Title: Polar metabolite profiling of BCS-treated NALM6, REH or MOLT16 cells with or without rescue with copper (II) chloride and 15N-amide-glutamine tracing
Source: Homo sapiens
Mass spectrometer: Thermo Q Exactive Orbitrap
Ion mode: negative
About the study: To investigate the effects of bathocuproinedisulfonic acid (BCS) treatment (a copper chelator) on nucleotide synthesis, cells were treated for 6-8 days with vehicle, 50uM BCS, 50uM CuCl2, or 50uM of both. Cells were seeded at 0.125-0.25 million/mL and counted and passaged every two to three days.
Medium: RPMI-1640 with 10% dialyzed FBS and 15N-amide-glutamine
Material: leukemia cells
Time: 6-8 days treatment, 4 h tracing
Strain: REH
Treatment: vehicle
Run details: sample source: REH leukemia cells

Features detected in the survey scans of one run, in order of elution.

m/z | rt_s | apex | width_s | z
273.007 | 719 | 1.9e5 | 10 | -
155.037 | 719 | 1.8e5 | 15 | -
292.068 | 719 | 1.8e5 | 18 | -
278.016 | 720 | 7.2e5 | 18 | -
145.016 | 721 | 2.5e6 | 25 | -
335.063 | 721 | 1.1e6 | 69 | -
76.970 | 721 | 5.5e5 | 373 | -
200.967 | 721 | 4.4e5 | 13 | -
110.972 | 721 | 4.3e5 | 15 | -
132.997 | 721 | 3.4e5 | 13 | -
304.013 | 721 | 2.6e5 | 15 | 1
320.991 | 721 | 2.5e5 | 10 | -
202.943 | 721 | 2.3e5 | 13 | -
215.057 | 721 | 2.3e5 | 16 | -
89.010 | 721 | 2.2e5 | 15 | -
319.985 | 721 | 1.9e5 | 12 | -
376.895 | 721 | 1.5e5 | 11 | -
210.973 | 722 | 1.0e6 | 12 | -
265.021 | 722 | 3.1e5 | 19 | -
270.993 | 722 | 2.7e5 | 19 | -
209.977 | 722 | 2.6e5 | 12 | -
270.940 | 722 | 2.1e5 | 15 | -
432.986 | 722 | 2.0e5 | 12 | -
366.928 | 722 | 1.8e5 | 12 | -
257.982 | 723 | 2.0e6 | 3 | 1
288.950 | 723 | 9.4e5 | 13 | -
510.958 | 723 | 2.9e5 | 3 | -
394.939 | 723 | 1.7e5 | 9 | -
605.005 | 723 | 1.5e5 | 3 | -
287.954 | 724 | 3.0e5 | 10 | -
203.021 | 724 | 1.9e5 | 13 | -
269.015 | 724 | 1.7e5 | 31 | -
281.016 | 724 | 1.5e5 | 21 | -
261.073 | 725 | 2.9e5 | 11 | -
247.058 | 725 | 2.3e5 | 10 | -
219.176 | 725 | 2.3e5 | 423 | -
113.026 | 725 | 1.9e5 | 28 | -
197.980 | 725 | 1.8e5 | 10 | -
78.959 | 727 | 2.1e5 | 16 | -
595.925 | 728 | 3.1e5 | 10 | 1
303.037 | 728 | 1.7e5 | 19 | -
409.044 | 730 | 1.3e6 | 20 | -
116.985 | 730 | 1.1e6 | 31 | -
235.011 | 730 | 1.1e6 | 13 | 1
304.983 | 730 | 3.0e5 | 9 | -
197.978 | 730 | 1.8e5 | 18 | -
492.933 | 730 | 1.8e5 | 7 | -
389.986 | 730 | 1.5e5 | 21 | -
272.042 | 730 | 1.5e5 | 12 | -
390.983 | 731 | 6.1e5 | 19 | -
118.944 | 731 | 2.4e5 | 15 | -
177.005 | 731 | 2.2e5 | 23 | -
194.929 | 731 | 2.1e5 | 10 | -
216.910 | 731 | 1.7e5 | 12 | -
482.963 | 732 | 2.2e6 | 15 | -
445.009 | 732 | 1.6e5 | 18 | -
252.461 | 733 | 1.6e6 | 13 | 2
504.931 | 733 | 7.3e5 | 15 | -
391.034 | 733 | 4.6e5 | 21 | 1
408.048 | 733 | 3.6e5 | 21 | -
410.048 | 733 | 2.0e5 | 18 | 1
253.459 | 733 | 1.8e5 | 14 | -
138.972 | 733 | 1.8e5 | 13 | -
174.042 | 733 | 1.7e5 | 16 | -
440.050 | 733 | 1.6e5 | 10 | -
231.016 | 734 | 4.0e5 | 14 | -
442.018 | 734 | 1.8e5 | 16 | -
186.006 | 734 | 7.0e5 | 16 | -
403.993 | 734 | 7.0e5 | 16 | 1
251.963 | 734 | 4.4e5 | 13 | -
392.905 | 734 | 3.2e5 | 16 | 1
485.964 | 734 | 2.7e5 | 13 | 1
351.039 | 734 | 1.9e5 | 13 | 1
124.000 | 736 | 1.2e6 | 67 | -
507.926 | 736 | 4.2e5 | 15 | 1
142.016 | 736 | 3.9e5 | 15 | -
402.996 | 736 | 2.6e5 | 16 | -
124.018 | 737 | 1.7e6 | 7 | 1
365.037 | 737 | 3.4e5 | 17 | 1
290.968 | 737 | 3.1e5 | 14 | -
437.926 | 737 | 2.3e5 | 15 | -
316.032 | 737 | 1.8e5 | 15 | 1
318.047 | 738 | 2.5e5 | 16 | -
123.011 | 739 | 1.1e6 | 15 | -
125.026 | 739 | 9.0e5 | 15 | -
415.957 | 739 | 4.8e5 | 18 | -
197.978 | 739 | 2.7e5 | 12 | -
244.047 | 740 | 4.4e5 | 11 | 1
193.025 | 740 | 3.6e5 | 20 | -
191.012 | 740 | 1.9e5 | 6 | -
294.994 | 742 | 6.1e5 | 19 | -
212.990 | 742 | 4.2e5 | 17 | 1
372.972 | 742 | 2.8e5 | 22 | 1
168.992 | 742 | 1.8e5 | 17 | -
141.021 | 742 | 1.5e5 | 28 | -
124.001 | 743 | 1.6e6 | 9 | -
91.022 | 743 | 3.1e5 | 511 | -
293.998 | 743 | 1.9e5 | 18 | -
309.993 | 743 | 1.5e5 | 15 | -
360.972 | 745 | 2.1e5 | 26 | -
